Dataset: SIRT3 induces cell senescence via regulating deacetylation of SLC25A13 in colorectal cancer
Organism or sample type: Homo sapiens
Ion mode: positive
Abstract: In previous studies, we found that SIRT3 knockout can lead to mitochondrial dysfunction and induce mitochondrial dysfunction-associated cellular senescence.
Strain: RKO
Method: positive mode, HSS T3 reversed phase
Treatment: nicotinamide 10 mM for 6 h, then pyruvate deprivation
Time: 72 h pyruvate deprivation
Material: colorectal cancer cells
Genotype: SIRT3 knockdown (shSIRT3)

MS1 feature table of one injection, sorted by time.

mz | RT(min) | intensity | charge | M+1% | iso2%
406.1253 | 8.14 | 1.0e6 | - | - | -
190.0523 | 8.14 | 9.6e5 | - | - | -
420.1410 | 8.14 | 9.4e5 | - | - | -
379.1415 | 8.14 | 8.5e5 | - | - | -
617.8198 | 8.16 | 5.3e6 | 2 | 62 | -
706.5084 | 8.16 | 4.5e6 | - | - | -
112.0755 | 8.16 | 4.0e6 | - | - | -
823.4237 | 8.16 | 3.0e6 | 2 | 113 | -
706.6513 | 8.16 | 2.9e6 | - | - | -
708.3641 | 8.16 | 2.8e6 | - | - | -
271.1762 | 8.16 | 2.8e6 | 2 | 19 | -
708.5068 | 8.16 | 2.4e6 | - | - | -
288.6868 | 8.16 | 2.0e6 | - | - | -
617.6937 | 8.16 | 2.0e6 | - | - | -
237.1221 | 8.16 | 1.9e6 | - | - | -
619.9443 | 8.16 | 1.7e6 | - | - | -
549.3965 | 8.16 | 1.7e6 | - | - | -
708.2203 | 8.16 | 1.4e6 | - | - | -
549.5082 | 8.16 | 1.3e6 | - | - | -
288.9374 | 8.16 | 1.2e6 | - | - | -
275.1588 | 8.16 | 1.1e6 | - | - | -
275.5122 | 8.16 | 1.1e6 | - | - | -
273.1066 | 8.16 | 1.0e6 | - | - | -
136.1115 | 8.16 | 1.0e6 | - | - | -
987.9058 | 8.16 | 8.8e5 | - | - | -
988.1081 | 8.16 | 8.6e5 | - | - | -
708.0785 | 8.16 | 8.4e5 | - | - | -
304.8630 | 8.16 | 7.9e5 | - | - | -
369.2113 | 8.16 | 6.8e5 | - | - | -
375.1855 | 8.16 | 6.5e5 | - | - | -
495.2540 | 8.16 | 6.3e5 | - | - | -
88.0394 | 8.16 | 5.7e5 | - | - | -
180.0647 | 8.16 | 5.5e5 | - | - | -
618.1955 | 8.17 | 5.7e6 | - | - | -
184.0960 | 8.17 | 4.6e6 | - | - | -
461.2081 | 8.17 | 3.4e6 | - | - | -
281.0979 | 8.17 | 3.0e6 | - | - | -
394.1621 | 8.17 | 2.4e6 | - | - | -
705.7922 | 8.17 | 2.3e6 | - | - | -
618.4461 | 8.17 | 2.2e6 | - | - | -
823.2560 | 8.17 | 2.2e6 | 3 | 208 | -
238.0924 | 8.17 | 2.0e6 | - | - | -
315.2024 | 8.17 | 1.4e6 | - | - | -
263.0682 | 8.17 | 1.1e6 | - | - | -
376.1694 | 8.17 | 1.1e6 | - | - | -
348.1748 | 8.17 | 8.3e5 | - | - | -
319.0333 | 8.17 | 7.9e5 | - | - | -
125.0706 | 8.17 | 7.1e5 | - | - | -
724.9419 | 8.17 | 7.1e5 | - | - | -
616.7713 | 8.17 | 6.3e5 | - | - | -
334.1378 | 8.17 | 6.0e5 | - | - | -
618.5708 | 8.17 | 5.7e5 | - | - | -
362.1538 | 8.17 | 5.6e5 | - | - | -
164.0921 | 8.17 | 5.5e5 | - | - | -
83.0493 | 8.17 | 5.0e5 | - | - | -
401.2008 | 8.17 | 4.6e5 | - | - | -
323.5261 | 8.19 | 5.6e6 | 3 | 52 | -
146.1169 | 8.19 | 4.9e6 | - | - | -
229.1535 | 8.19 | 4.4e6 | - | - | -
100.0757 | 8.19 | 3.9e6 | - | - | -
484.7858 | 8.19 | 1.6e6 | - | - | -
231.1691 | 8.19 | 1.3e6 | - | - | -
100.1121 | 8.19 | 1.2e6 | - | - | -
557.7452 | 8.19 | 8.9e5 | - | - | -
448.1363 | 8.19 | 8.8e5 | - | - | -
332.1798 | 8.19 | 8.0e5 | - | - | -
411.0183 | 8.19 | 7.8e5 | - | - | -
322.1921 | 8.19 | 6.5e5 | - | - | -
127.0749 | 8.19 | 6.0e5 | - | - | -
281.1481 | 8.19 | 6.0e5 | - | - | -
253.1170 | 8.19 | 5.7e5 | - | - | -
363.6233 | 8.19 | 5.7e5 | - | - | -
90.0915 | 8.19 | 4.2e5 | - | - | -
294.8596 | 8.20 | 5.8e6 | 3 | 51 | -
505.1574 | 8.20 | 4.1e6 | 1 | 22 | -
359.1017 | 8.20 | 3.9e6 | - | - | -
343.1969 | 8.20 | 3.3e6 | - | - | -
264.0926 | 8.20 | 3.2e6 | 2 | 24 | -
292.1906 | 8.20 | 2.3e6 | 2 | 25 | -
441.7856 | 8.20 | 1.9e6 | 2 | 46 | -
292.4414 | 8.20 | 1.7e6 | - | - | -
389.2510 | 8.20 | 1.1e6 | - | - | -
685.3868 | 8.20 | 1.1e6 | - | - | -
198.0752 | 8.20 | 1.1e6 | - | - | -
178.1331 | 8.20 | 1.0e6 | - | - | -
583.3735 | 8.20 | 5.9e5 | - | - | -
527.1783 | 8.20 | 5.9e5 | - | - | -
316.1851 | 8.20 | 5.2e5 | - | - | -
427.3761 | 8.20 | 3.6e5 | - | - | -
83.0606 | 8.22 | 5.9e6 | - | - | -
239.1477 | 8.22 | 5.7e6 | - | - | -
286.1746 | 8.22 | 3.8e6 | - | - | -
256.1741 | 8.22 | 2.4e6 | - | - | -
280.1843 | 8.22 | 2.2e6 | 3 | 43 | -
261.1299 | 8.22 | 1.9e6 | - | - | -
253.0823 | 8.22 | 1.7e6 | - | - | -
367.1478 | 8.22 | 8.4e5 | - | - | -
365.2100 | 8.22 | 6.4e5 | - | - | -
454.2634 | 8.22 | 6.4e5 | - | - | -
209.1274 | 8.22 | 5.4e5 | - | - | -
229.0995 | 8.22 | 5.3e5 | - | - | -
415.2164 | 8.22 | 5.1e5 | - | - | -
357.2113 | 8.22 | 4.6e5 | - | - | -
222.1114 | 8.23 | 5.1e6 | - | - | -
295.1273 | 8.23 | 2.8e6 | - | - | -
402.2102 | 8.23 | 2.2e6 | - | - | -
599.3870 | 8.23 | 2.1e6 | 1 | 38 | -
254.6406 | 8.23 | 2.1e6 | - | - | -
424.2056 | 8.23 | 1.7e6 | - | - | -
304.1487 | 8.23 | 1.3e6 | - | - | -
344.1797 | 8.23 | 8.8e5 | - | - | -
158.1169 | 8.23 | 6.1e5 | - | - | -
289.0925 | 8.23 | 6.1e5 | - | - | -
260.0901 | 8.23 | 5.9e5 | - | - | -
126.0910 | 8.23 | 5.0e5 | - | - | -
245.0578 | 8.23 | 4.9e5 | - | - | -
275.0949 | 8.23 | 4.8e5 | - | - | -
376.1485 | 8.23 | 4.7e5 | - | - | -
183.1120 | 8.23 | 4.6e5 | - | - | -
225.0858 | 8.23 | 4.3e5 | - | - | -
577.1782 | 8.23 | 3.8e5 | - | - | -
132.0803 | 8.25 | 5.5e6 | - | - | -
337.1375 | 8.25 | 4.7e6 | 1 | 19 | -
328.1981 | 8.25 | 3.4e6 | 3 | 58 | -
170.0592 | 8.25 | 2.8e6 | - | - | -
422.1204 | 8.25 | 2.8e6 | - | - | -
172.1324 | 8.25 | 2.7e6 | - | - | -
130.0645 | 8.25 | 2.6e6 | - | - | -
278.1841 | 8.25 | 2.6e6 | - | - | -
160.0749 | 8.25 | 2.4e6 | - | - | -
262.1999 | 8.25 | 2.3e6 | - | - | -
170.0804 | 8.25 | 1.7e6 | - | - | -
206.0936 | 8.25 | 1.7e6 | - | - | -
176.0368 | 8.25 | 1.6e6 | - | - | -
326.2057 | 8.25 | 1.5e6 | - | - | -
417.1035 | 8.25 | 1.5e6 | - | - | -
216.0856 | 8.25 | 1.4e6 | - | - | -
117.0567 | 8.25 | 1.3e6 | - | - | -
203.0806 | 8.25 | 9.2e5 | - | - | -
221.0910 | 8.25 | 8.6e5 | - | - | -
339.1533 | 8.25 | 8.1e5 | - | - | -
491.7937 | 8.25 | 8.1e5 | 2 | 60 | -
317.4455 | 8.25 | 7.8e5 | - | - | -
446.2363 | 8.25 | 7.8e5 | - | - | -
244.0805 | 8.25 | 6.9e5 | - | - | -
142.0856 | 8.25 | 6.2e5 | - | - | -
265.6740 | 8.25 | 5.1e5 | - | - | -
265.1532 | 8.25 | 4.9e5 | - | - | -
510.7081 | 8.25 | 4.8e5 | - | - | -
304.1011 | 8.25 | 4.7e5 | - | - | -
388.1152 | 8.25 | 4.7e5 | - | - | -
247.1638 | 8.25 | 3.9e5 | - | - | -
319.1281 | 8.25 | 3.6e5 | - | - | -
281.4350 | 8.25 | 3.6e5 | - | - | -
333.0733 | 8.26 | 2.2e6 | - | - | -
305.1555 | 8.26 | 1.4e6 | - | - | -
244.1531 | 8.26 | 1.3e6 | - | - | -
222.1478 | 8.26 | 1.2e6 | - | - | -
218.1011 | 8.26 | 1.1e6 | - | - | -
90.5260 | 8.26 | 1.0e6 | - | - | -
176.0732 | 8.26 | 8.9e5 | - | - | -
383.2268 | 8.26 | 8.8e5 | - | - | -
410.1892 | 8.26 | 6.4e5 | - | - | -
317.1947 | 8.26 | 5.7e5 | - | - | -
342.8735 | 8.26 | 5.1e5 | - | - | -
295.1637 | 8.26 | 4.9e5 | - | - | -
158.0957 | 8.26 | 4.8e5 | - | - | -
390.0943 | 8.26 | 4.8e5 | - | - | -
148.9763 | 8.26 | 4.7e5 | - | - | -
174.0754 | 8.26 | 4.6e5 | - | - | -
519.1730 | 8.26 | 4.2e5 | - | - | -
301.1744 | 8.26 | 4.2e5 | - | - | -
154.0856 | 8.26 | 3.9e5 | - | - | -
179.0364 | 8.28 | 3.5e6 | - | - | -
283.1736 | 8.28 | 2.6e6 | - | - | -
505.2479 | 8.28 | 2.4e6 | - | - | -
427.1551 | 8.28 | 2.2e6 | - | - | -
304.1275 | 8.28 | 1.6e6 | - | - | -
289.1743 | 8.28 | 5.0e5 | - | - | -
211.1066 | 8.28 | 4.3e5 | - | - | -
350.2049 | 8.29 | 5.6e6 | 2 | 40 | -
197.1275 | 8.29 | 1.5e6 | - | - | -
135.0469 | 8.29 | 1.0e6 | - | - | -
161.1066 | 8.29 | 7.3e5 | - | - | -
146.0805 | 8.29 | 7.1e5 | - | - | -
150.1271 | 8.29 | 6.8e5 | - | - | -
192.1374 | 8.29 | 6.6e5 | - | - | -
227.1378 | 8.29 | 4.3e5 | - | - | -
234.1477 | 8.29 | 4.3e5 | - | - | -
338.1327 | 8.29 | 3.9e5 | - | - | -
221.1022 | 8.29 | 3.7e5 | - | - | -
328.2214 | 8.29 | 3.6e5 | - | - | -
335.1042 | 8.31 | 2.1e6 | - | - | -
320.1589 | 8.31 | 1.2e6 | - | - | -
289.1202 | 8.31 | 1.0e6 | - | - | -
183.1303 | 8.31 | 6.3e5 | - | - | -
228.1220 | 8.31 | 3.9e5 | - | - | -
334.1380 | 8.31 | 3.5e5 | - | - | -
344.2262 | 8.32 | 2.2e6 | - | - | -
172.0596 | 8.32 | 1.9e6 | - | - | -
